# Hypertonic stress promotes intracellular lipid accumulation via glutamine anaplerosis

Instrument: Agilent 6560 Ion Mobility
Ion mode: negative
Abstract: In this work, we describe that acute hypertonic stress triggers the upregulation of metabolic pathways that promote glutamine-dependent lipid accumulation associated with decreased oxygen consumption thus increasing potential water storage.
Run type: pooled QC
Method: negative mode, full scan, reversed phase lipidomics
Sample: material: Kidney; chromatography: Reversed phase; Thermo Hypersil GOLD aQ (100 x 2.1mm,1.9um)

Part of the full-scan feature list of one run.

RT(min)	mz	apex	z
11.34	511.024	9.8e3	-
11.34	782.547	8.3e3	-
11.36	813.537	1.9e4	1
11.36	1475.074	1.1e4	1
11.36	242.992	1.1e4	-
11.36	419.014	1.0e4	-
11.36	427.014	9.6e3	-
11.36	539.025	9.5e3	-
11.36	429.018	9.4e3	-
11.36	543.026	9.3e3	-
11.36	1449.068	8.7e3	1
11.37	867.539	2.3e4	-
11.37	341.005	1.4e4	-
11.37	307.004	1.3e4	-
11.37	455.016	1.2e4	-
11.37	269.001	1.2e4	-
11.37	383.011	1.2e4	-
11.37	469.020	1.2e4	-
11.37	381.007	1.1e4	-
11.37	495.021	1.1e4	-
11.37	675.038	1.1e4	-
11.37	231.004	1.0e4	-
11.37	230.988	9.6e3	-
11.37	292.998	9.4e3	-
11.37	279.003	8.2e3	-
11.39	259.001	1.3e4	-
11.39	319.003	1.3e4	-
11.39	194.990	1.2e4	-
11.39	236.997	1.2e4	-
11.39	435.013	1.2e4	-
11.39	345.009	1.1e4	-
11.39	615.033	1.0e4	-
11.39	375.006	1.0e4	-
11.39	162.983	9.5e3	-
11.39	377.010	9.5e3	-
11.39	685.040	9.3e3	-
11.39	825.049	9.1e3	-
11.39	661.464	8.8e3	-
11.39	263.004	8.7e3	-
11.39	209.004	8.7e3	-
